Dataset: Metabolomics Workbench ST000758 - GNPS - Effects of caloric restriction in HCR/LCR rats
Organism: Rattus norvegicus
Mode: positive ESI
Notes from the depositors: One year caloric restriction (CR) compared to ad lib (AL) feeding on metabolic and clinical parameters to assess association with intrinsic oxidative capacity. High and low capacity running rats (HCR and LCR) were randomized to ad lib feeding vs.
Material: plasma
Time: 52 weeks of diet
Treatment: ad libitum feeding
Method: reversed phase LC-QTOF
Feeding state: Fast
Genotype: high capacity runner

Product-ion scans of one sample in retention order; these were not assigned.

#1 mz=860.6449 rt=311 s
m/e: 184.074; 600.498; 677.519; 784.585; 801.506; 802.594; 842.559; 842.611
relative abundance: 1454; 445; 248; 10000; 453; 6045; 534; 476

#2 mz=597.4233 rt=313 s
m/e: 161.134; 169.049; 228.086; 281.050; 369.346; 383.325; 520.138; 537.275; 537.387; 555.273; 555.390; 597.420
relative abundance: 269; 1056; 320; 237; 1357; 553; 483; 1719; 9097; 666; 666; 10000

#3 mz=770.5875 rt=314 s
m/e: 147.118; 163.148; 259.242; 331.189; 349.201; 352.359; 367.212; 367.337; 369.351; 370.352; 383.331; 384.339; 385.346; 717.543; 735.550; 752.565; 753.563; 770.583
relative abundance: 405; 346; 364; 580; 2059; 339; 2039; 6387; 10000; 491; 1292; 518; 598; 6655; 8545; 409; 5132; 5625

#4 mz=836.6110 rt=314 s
m/e: 184.073; 777.488; 818.581; 824.574
relative abundance: 2485; 219; 10000; 308

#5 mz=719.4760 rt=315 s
m/e: 184.073; 219.174; 367.338; 370.351; 384.303; 385.352; 496.275; 496.286; 646.379; 646.398; 666.547; 702.442; 702.480
relative abundance: 3591; 10000; 455; 914; 466; 933; 353; 870; 201; 604; 1636; 6299; 1334

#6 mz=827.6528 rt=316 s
m/e: 184.074; 185.076; 809.585
relative abundance: 1862; 349; 10000

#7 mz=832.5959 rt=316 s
m/e: 184.074; 631.517; 649.533; 773.524; 787.506; 809.588; 814.568; 814.603; 829.930; 832.594
relative abundance: 395; 57; 1046; 1238; 106; 160; 109; 283; 63; 10000

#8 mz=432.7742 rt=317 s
m/e: 71.081; 86.098; 229.057; 341.179; 341.234; 359.188; 377.196; 423.776; 432.772
relative abundance: 203; 502; 273; 10000; 500; 3452; 234; 840; 3013

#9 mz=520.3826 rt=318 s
m/e: 108.048; 147.115; 152.037; 161.134; 163.151; 184.076; 241.198; 243.211; 257.229; 287.271; 344.188; 351.286; 368.333; 369.347; 414.269; 485.390; 503.353; 520.388
relative abundance: 671; 599; 2241; 916; 728; 515; 472; 711; 914; 1158; 564; 2135; 437; 10000; 1082; 502; 682; 3850

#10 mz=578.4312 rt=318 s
m/e: 59.061; 99.044; 113.060; 117.058; 159.101; 159.109; 367.337; 383.330; 384.356; 385.349; 537.387; 537.425; 543.262; 543.441; 578.434
relative abundance: 1456; 243; 390; 926; 309; 463; 2695; 1915; 959; 1201; 4050; 3401; 285; 1140; 10000

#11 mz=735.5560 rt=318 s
m/e: 147.117; 149.131; 161.131; 203.176; 205.195; 213.149; 215.181; 243.209; 257.222; 349.203; 367.211; 369.352; 383.328; 384.333; 628.261; 717.547; 718.537; 735.556
relative abundance: 168; 127; 416; 222; 248; 570; 203; 162; 194; 307; 1153; 4829; 435; 492; 217; 757; 301; 10000

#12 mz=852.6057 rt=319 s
m/e: 184.074; 575.501; 834.597; 852.607
relative abundance: 1779; 323; 10000; 7754

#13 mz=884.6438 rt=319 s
m/e: 184.072; 575.493; 808.585; 822.511; 826.593; 848.650; 866.580; 884.647
relative abundance: 950; 279; 10000; 545; 5693; 265; 462; 2454

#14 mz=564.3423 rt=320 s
m/e: 196.053; 203.145; 217.165; 219.174; 260.164; 346.176; 385.339; 413.324; 529.392; 547.203; 547.315; 547.396; 564.343
relative abundance: 126; 338; 312; 5166; 2491; 3440; 118; 254; 207; 105; 315; 105; 10000

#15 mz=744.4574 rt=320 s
m/e: 163.112; 179.108; 184.072; 219.174; 353.224; 353.352; 354.229; 367.331; 369.345; 526.296; 576.284; 619.053; 632.331; 632.360; 688.393; 726.542; 727.485; 727.576
relative abundance: 1006; 466; 734; 10000; 310; 362; 414; 457; 1392; 526; 550; 342; 3228; 300; 4280; 618; 297; 297

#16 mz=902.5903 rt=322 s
m/e: 339.290; 563.406; 625.519; 840.532; 884.613; 885.545; 902.585
relative abundance: 531; 1066; 10000; 326; 364; 1627; 4272

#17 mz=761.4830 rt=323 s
m/e: 163.109; 179.109; 184.074; 203.145; 219.173; 369.351; 391.286; 519.207; 520.200; 575.259; 576.259; 631.316; 632.325; 688.353; 688.388; 743.561; 744.451; 761.482
relative abundance: 355; 228; 504; 235; 8433; 349; 261; 728; 1375; 502; 746; 359; 4358; 289; 2202; 225; 2793; 10000

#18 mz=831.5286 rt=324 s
m/e: 163.110; 184.073; 185.077; 219.173; 350.170; 568.332; 648.528; 702.369; 702.387; 758.419; 772.497; 772.528; 786.502; 813.609; 831.520
relative abundance: 261; 472; 162; 900; 445; 670; 140; 173; 149; 198; 196; 185; 5850; 2798; 10000

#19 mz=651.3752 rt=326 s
m/e: 159.080; 165.026; 215.141; 253.125; 283.066; 283.077; 335.259; 336.263; 337.266; 369.352; 539.267; 546.418; 595.314; 598.488; 616.465; 616.497; 621.354; 651.376
relative abundance: 715; 416; 1010; 1354; 409; 682; 445; 446; 446; 467; 1975; 379; 4658; 3213; 402; 10000; 606; 8730

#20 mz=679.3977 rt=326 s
m/e: 59.064; 311.121; 311.163; 340.353; 369.355; 370.351; 619.413; 619.438; 621.341; 621.380; 679.391
relative abundance: 978; 84; 84; 1783; 138; 184; 119; 356; 516; 79; 10000

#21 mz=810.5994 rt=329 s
m/e: 184.073; 792.586; 810.594
relative abundance: 2354; 7349; 10000

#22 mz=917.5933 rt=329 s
m/e: 217.157; 219.173; 369.362; 468.197; 469.369; 470.365; 471.370; 519.195; 524.276; 575.255; 631.323; 665.491; 759.465; 770.498; 789.479; 789.515; 848.570; 917.602
relative abundance: 598; 2341; 551; 446; 1934; 2529; 1636; 679; 1282; 852; 922; 591; 663; 541; 580; 483; 1202; 10000

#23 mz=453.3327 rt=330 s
m/e: 59.063; 88.114; 102.126; 102.133; 187.036; 187.060; 187.139; 239.143; 411.044; 417.358; 435.382; 453.334
relative abundance: 190; 569; 125; 150; 2612; 202; 202; 305; 300; 806; 2810; 10000

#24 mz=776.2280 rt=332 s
m/e: 184.074; 223.065; 281.049; 297.083; 299.062; 341.017; 355.069; 359.029; 371.100; 389.109; 429.088; 445.120; 503.109; 519.142; 593.448; 725.150; 741.198; 776.228
relative abundance: 445; 696; 1298; 676; 276; 1134; 3723; 379; 3799; 297; 1870; 1857; 1229; 659; 271; 277; 1395; 10000

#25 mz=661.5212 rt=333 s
m/e: 59.063; 59.071; 293.095; 369.346; 369.360; 370.353; 643.464; 661.520
relative abundance: 432; 76; 85; 645; 190; 476; 251; 10000

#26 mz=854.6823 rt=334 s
m/e: 149.023; 167.035; 184.074; 279.159; 391.283; 429.372; 447.349; 577.521; 836.608
relative abundance: 633; 365; 1778; 354; 4912; 1054; 1608; 228; 10000

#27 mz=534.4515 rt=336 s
m/e: 88.114; 144.135; 251.055; 282.116; 363.162; 419.234; 439.117; 504.279; 506.376; 534.456
relative abundance: 10000; 266; 3159; 745; 1267; 454; 464; 1493; 499; 9224

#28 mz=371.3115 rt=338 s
m/e: 59.064; 71.088; 101.059; 107.084; 129.058; 160.121; 203.178; 268.264; 301.277; 354.381; 371.314
relative abundance: 9335; 2559; 763; 785; 7761; 2882; 2164; 9946; 1317; 10000; 2926

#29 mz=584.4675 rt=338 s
m/e: 149.132; 161.131; 175.149; 193.192; 215.100; 215.178; 219.176; 220.182; 233.216; 243.206; 287.276; 367.335; 369.350; 370.354; 383.329; 385.346; 567.432; 584.460
relative abundance: 397; 564; 383; 302; 398; 690; 428; 644; 386; 620; 429; 3926; 10000; 522; 637; 426; 1169; 8223

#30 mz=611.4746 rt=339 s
m/e: 59.064; 60.072; 161.130; 243.131; 281.052; 286.010; 355.065; 369.359; 370.346; 383.142; 383.373; 384.342; 439.198; 495.263; 551.317; 551.332; 568.427; 611.477
relative abundance: 629; 174; 428; 676; 706; 285; 212; 1820; 1027; 220; 330; 440; 942; 2188; 1432; 386; 536; 10000

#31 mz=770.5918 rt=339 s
m/e: 287.270; 349.199; 366.204; 367.210; 367.334; 369.350; 370.354; 371.352; 383.335; 385.215; 385.344; 611.536; 717.529; 735.496; 735.533; 735.559; 752.551; 753.562
relative abundance: 454; 1152; 373; 1445; 3553; 10000; 1136; 470; 573; 724; 359; 512; 1450; 330; 652; 1105; 917; 2652

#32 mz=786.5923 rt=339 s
m/e: 161.131; 184.073; 219.172; 220.177; 233.150; 365.194; 367.333; 369.350; 370.347; 379.212; 383.204; 385.343; 401.219; 733.540; 751.543; 768.576; 769.551; 786.590
relative abundance: 125; 984; 236; 355; 123; 240; 856; 3713; 121; 163; 212; 279; 136; 340; 1229; 518; 435; 10000

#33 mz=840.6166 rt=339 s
m/e: 184.074; 450.357; 580.545; 782.573; 822.593
relative abundance: 1778; 229; 243; 309; 10000

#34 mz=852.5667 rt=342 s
m/e: 184.073; 834.595
relative abundance: 1928; 10000

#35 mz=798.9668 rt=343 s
m/e: 113.132; 149.024; 167.033; 184.073; 261.150; 279.158; 369.347; 391.284; 408.311; 763.547; 780.568; 781.560
relative abundance: 272; 2332; 727; 1140; 369; 1031; 462; 10000; 279; 212; 3657; 386

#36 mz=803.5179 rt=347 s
m/e: 219.175; 220.178; 221.181; 730.467; 786.528
relative abundance: 10000; 8092; 1956; 433; 3470

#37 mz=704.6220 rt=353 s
m/e: 125.000; 184.074; 185.077; 686.566; 702.318
relative abundance: 382; 10000; 2936; 652; 365

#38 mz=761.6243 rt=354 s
m/e: 184.073; 703.574
relative abundance: 2345; 10000

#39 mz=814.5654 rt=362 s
m/e: 184.073; 185.076; 369.351; 370.352; 397.385; 601.449; 627.533; 628.542; 629.541; 701.541; 754.526; 756.546; 761.566; 779.578; 783.550; 796.608; 797.568; 797.606
relative abundance: 3030; 486; 2067; 260; 234; 266; 344; 428; 873; 284; 291; 1334; 245; 647; 242; 10000; 325; 228

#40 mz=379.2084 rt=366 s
m/e: 55.054; 93.074; 149.021; 154.931; 196.943; 214.952; 232.962; 249.073; 256.998; 258.938; 258.949; 258.975; 274.971; 276.954; 276.974; 379.203
relative abundance: 653; 849; 6543; 822; 1389; 10000; 2686; 1389; 353; 354; 708; 1062; 1460; 1465; 1099; 1285

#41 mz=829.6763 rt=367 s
m/e: 146.983; 184.073; 624.501; 645.481; 646.487; 769.477; 770.478; 811.592; 826.897
relative abundance: 300; 658; 809; 1235; 7814; 871; 10000; 393; 347

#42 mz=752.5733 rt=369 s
m/e: 184.072; 243.214; 331.185; 333.203; 349.202; 367.209; 367.336; 369.352; 383.331; 573.486; 681.528; 693.504; 699.540; 717.547; 717.584; 734.546; 735.552; 752.577
relative abundance: 359; 161; 246; 199; 195; 252; 1384; 3152; 5854; 239; 260; 275; 1197; 784; 243; 290; 1183; 10000

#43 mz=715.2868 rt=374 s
m/e: 125.002; 149.132; 184.071; 367.321; 367.344; 368.326; 369.347; 370.343; 370.356; 383.326; 384.367; 385.346; 600.500; 697.517; 699.599
relative abundance: 862; 235; 8367; 369; 1478; 1479; 10000; 741; 4820; 9433; 1511; 378; 1889; 5599; 2038

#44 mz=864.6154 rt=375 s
m/e: 184.074; 369.351; 526.328; 608.315; 782.555; 804.534; 806.567; 811.570; 811.600; 820.560; 832.588; 846.635
relative abundance: 3096; 218; 443; 337; 713; 613; 10000; 235; 205; 295; 394; 8434

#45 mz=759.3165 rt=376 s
m/e: 86.098; 125.000; 184.074; 185.076; 496.339; 497.342; 757.133
relative abundance: 328; 711; 10000; 3559; 234; 236; 1243

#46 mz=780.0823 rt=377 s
m/e: 184.073; 185.076; 597.484; 721.477; 758.567; 759.570; 760.572
relative abundance: 4741; 626; 566; 681; 6973; 10000; 4795

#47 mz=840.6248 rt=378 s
m/e: 184.073; 782.566; 808.583; 822.632; 840.622
relative abundance: 1427; 10000; 329; 1338; 4395

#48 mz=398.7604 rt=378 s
m/e: 86.098; 163.017; 295.191; 313.203; 319.196; 337.206; 378.274; 398.762
relative abundance: 457; 404; 688; 236; 10000; 2036; 260; 2126

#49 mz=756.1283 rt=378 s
m/e: 148.115; 184.074; 185.073; 205.196; 352.232; 368.339; 369.352; 370.360; 386.340; 703.548; 720.545
relative abundance: 579; 10000; 4227; 682; 298; 1675; 6014; 3513; 1248; 1264; 1278

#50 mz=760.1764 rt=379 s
m/e: 86.099; 125.001; 184.074; 185.077; 186.078; 757.134; 758.121
relative abundance: 259; 509; 10000; 3104; 792; 223; 245

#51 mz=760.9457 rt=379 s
m/e: 86.098; 125.000; 184.074; 185.077; 186.078; 758.130
relative abundance: 255; 522; 10000; 4764; 2245; 1074

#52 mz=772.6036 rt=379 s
m/e: 184.075; 333.207; 351.215; 369.351; 370.354; 371.353; 579.531; 580.534; 581.539; 582.534; 583.545; 701.548; 719.557; 737.568; 755.569; 758.575; 759.573; 772.596
relative abundance: 708; 917; 922; 10000; 461; 376; 334; 430; 1562; 806; 2211; 492; 1472; 1473; 757; 406; 667; 7842

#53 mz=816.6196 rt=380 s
m/e: 184.074; 758.566; 816.618
relative abundance: 1294; 10000; 2009

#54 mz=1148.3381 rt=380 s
m/e: 184.073; 579.531; 580.534; 597.482; 718.601; 720.504; 720.555; 721.458; 721.556; 746.570; 758.561; 759.568; 760.572; 780.546; 781.556; 783.571; 1148.331
relative abundance: 745; 211; 364; 309; 313; 235; 248; 407; 235; 373; 10000; 1476; 269; 5918; 577; 273; 4890

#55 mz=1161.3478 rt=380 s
m/e: 184.073; 758.564; 759.536; 759.567; 760.570; 780.552; 781.556; 782.563; 783.556; 783.585; 784.576; 785.575; 804.545; 804.576; 805.545; 806.571; 808.578; 1161.333
relative abundance: 1306; 10000; 609; 3311; 1437; 4211; 2766; 9180; 1198; 552; 1292; 526; 658; 488; 605; 2241; 1203; 8027

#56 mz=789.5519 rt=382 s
m/e: 184.074; 185.075; 186.078; 369.351; 370.355; 478.331; 526.327; 589.553; 604.536; 754.563; 758.571; 759.573; 760.571; 772.573; 784.581; 785.589; 786.600; 789.548
relative abundance: 1249; 293; 274; 1500; 1700; 607; 399; 337; 446; 325; 877; 1151; 327; 426; 604; 911; 496; 10000

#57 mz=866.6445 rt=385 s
m/e: 184.073; 808.584; 848.645; 866.646
relative abundance: 1189; 10000; 1072; 4531

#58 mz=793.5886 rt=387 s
m/e: 184.074; 185.077; 759.574; 780.549; 784.582; 785.586; 786.586; 793.587
relative abundance: 2783; 237; 212; 522; 10000; 8433; 404; 9976

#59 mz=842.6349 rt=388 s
m/e: 184.074; 784.582; 824.643; 842.633
relative abundance: 1107; 10000; 321; 3779

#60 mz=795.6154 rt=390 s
m/e: 579.534; 778.558; 784.583
relative abundance: 10000; 1908; 416
